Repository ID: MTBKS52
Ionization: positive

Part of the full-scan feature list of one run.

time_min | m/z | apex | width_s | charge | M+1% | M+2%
0.93 | 335.047 | 4.2e2 | 2 | - | - | -
0.93 | 705.130 | 3.9e2 | 3 | 1 | 35 | -
0.93 | 127.041 | 3.0e2 | 4 | - | - | -
0.93 | 343.108 | 2.6e2 | 4 | - | - | -
0.93 | 277.101 | 2.4e2 | 2 | - | - | -
0.93 | 145.051 | 2.2e2 | 3 | - | - | -
0.93 | 505.148 | 1.5e2 | 3 | - | - | -
0.93 | 123.058 | 1.4e2 | 2 | - | - | -
0.93 | 289.080 | 1.1e2 | 2 | - | - | -
0.93 | 685.192 | 1.1e2 | 3 | - | - | -
0.93 | 217.124 | 1.0e2 | 2 | - | - | -
0.93 | 361.116 | 8.2e1 | 3 | - | - | -
0.93 | 514.098 | 8.2e1 | 3 | - | - | -
0.94 | 348.050 | 9.2e2 | 2 | - | - | -
0.94 | 712.145 | 8.6e1 | 4 | - | - | -
0.95 | 365.086 | 2.7e2 | 8 | - | - | -
0.95 | 503.174 | 2.3e2 | 3 | - | - | -
0.95 | 1065.223 | 2.0e2 | 4 | 1 | 50 | -
0.95 | 1750.378 | 1.0e2 | 3 | 1 | 52 | -
0.95 | 219.095 | 9.4e1 | 4 | - | - | -
0.95 | 462.159 | 9.1e1 | 5 | - | - | -
0.95 | 643.125 | 8.7e1 | 4 | - | - | -
0.95 | 163.061 | 8.0e1 | 4 | - | - | -
0.96 | 381.043 | 3.4e3 | 10 | - | - | -
0.96 | 382.056 | 1.3e3 | 8 | - | - | -
0.96 | 383.057 | 9.7e2 | 9 | 1 | 17 | -
0.96 | 723.141 | 5.0e2 | 4 | 1 | 29 | -
0.96 | 673.129 | 9.4e1 | 3 | - | - | -
0.96 | 739.107 | 9.2e1 | 9 | - | - | -
0.96 | 460.176 | 2.9e2 | 4 | - | - | -
0.96 | 185.007 | 1.0e2 | 3 | - | - | -
0.96 | 739.094 | 9.2e1 | 9 | - | - | -
0.97 | 118.089 | 2.0e2 | 3 | - | - | -
0.97 | 277.022 | 1.8e2 | 6 | - | - | -
0.97 | 797.071 | 1.2e2 | 7 | 1 | 30 | 46
0.97 | 738.088 | 1.0e2 | 5 | - | - | -
0.99 | 859.048 | 1.3e2 | 7 | 1 | 31 | 31
1.00 | 242.983 | 3.1e2 | 3 | 1 | 13 | -
1.00 | 516.972 | 1.4e2 | 5 | - | - | -
1.00 | 623.013 | 1.0e2 | 4 | - | - | -
1.02 | 384.058 | 1.0e2 | 5 | - | - | -
1.02 | 738.096 | 8.0e1 | 8 | - | - | -
1.19 | 543.087 | 9.2e1 | 7 | - | - | -
1.20 | 543.095 | 9.4e1 | 5 | - | - | -
1.22 | 276.109 | 1.4e2 | 4 | - | - | -
1.29 | 277.092 | 9.2e1 | 3 | 1 | 18 | -
1.29 | 514.094 | 9.4e1 | 4 | - | - | -
1.31 | 152.057 | 8.8e1 | 5 | - | - | -
1.32 | 484.086 | 2.4e2 | 2 | - | - | -
1.32 | 118.089 | 2.0e2 | 3 | - | - | -
1.32 | 152.059 | 8.2e1 | 5 | - | - | -
1.33 | 348.048 | 1.1e3 | 2 | - | - | -
1.33 | 349.058 | 2.0e2 | 3 | - | - | -
1.33 | 277.024 | 1.3e2 | 4 | - | - | -
1.33 | 364.048 | 1.1e2 | 2 | - | - | -
1.42 | 133.034 | 1.2e2 | 6 | - | - | -
1.43 | 150.059 | 1.9e2 | 6 | - | - | -
1.48 | 449.953 | 8.1e1 | 5 | - | - | -
1.49 | 242.983 | 2.6e2 | 4 | - | - | -
1.49 | 169.013 | 2.1e2 | 4 | 1 | 12 | -
1.49 | 113.029 | 8.3e1 | 4 | - | - | -
1.51 | 393.963 | 1.8e2 | 4 | - | - | -
1.51 | 129.021 | 1.7e2 | 5 | - | - | -
1.51 | 438.956 | 1.2e2 | 4 | - | - | -
1.52 | 337.072 | 6.5e2 | 3 | 1 | 20 | -
1.52 | 673.131 | 2.8e2 | 3 | 1 | 28 | -
1.52 | 337.580 | 2.0e2 | 4 | - | - | -
1.52 | 139.004 | 1.6e2 | 4 | - | - | -
1.52 | 544.090 | 1.0e2 | 4 | - | - | -
1.54 | 348.052 | 1.0e2 | 4 | - | - | -
1.62 | 130.053 | 1.4e2 | 18 | - | - | -
1.80 | 643.124 | 5.1e2 | 3 | 1 | 23 | -
1.80 | 130.051 | 1.7e2 | 3 | - | - | -
1.81 | 322.068 | 5.4e2 | 4 | 1 | 20 | -
1.81 | 322.577 | 1.7e2 | 3 | - | - | -
1.82 | 330.047 | 1.8e2 | 3 | - | - | -
1.83 | 332.119 | 2.7e2 | 2 | - | - | -
1.84 | 113.038 | 9.7e1 | 4 | - | - | -
1.87 | 229.148 | 8.3e1 | 6 | - | - | -
1.88 | 182.074 | 6.7e2 | 2 | - | - | -
1.88 | 165.052 | 4.3e2 | 4 | 1 | 14 | -
1.88 | 613.115 | 2.6e2 | 3 | 1 | 33 | -
1.88 | 136.077 | 2.3e2 | 5 | 1 | 9 | -
1.88 | 183.083 | 1.1e2 | 5 | - | - | -
1.88 | 307.567 | 9.8e1 | 3 | - | - | -
1.88 | 484.085 | 8.4e1 | 3 | - | - | -
1.89 | 346.039 | 2.3e2 | 3 | - | - | -
1.89 | 101.028 | 1.7e2 | 5 | 1 | 9 | -
1.89 | 407.983 | 8.7e1 | 5 | - | - | -
1.89 | 308.068 | 7.9e1 | 5 | 1 | 21 | -
1.89 | 152.056 | 8.3e1 | 4 | - | - | -
1.95 | 348.055 | 3.6e2 | 3 | 1 | 18 | -
1.95 | 132.103 | 3.4e2 | 4 | 1 | 9 | -
1.98 | 269.098 | 5.7e2 | 3 | - | - | -
1.98 | 136.062 | 5.0e2 | 3 | - | - | -
2.04 | 284.090 | 1.2e2 | 4 | - | - | -
2.05 | 152.057 | 2.1e2 | 4 | - | - | -
2.06 | 132.101 | 4.8e2 | 4 | - | - | -
2.15 | 422.094 | 8.1e1 | 4 | - | - | -
2.16 | 229.149 | 1.2e2 | 4 | - | - | -
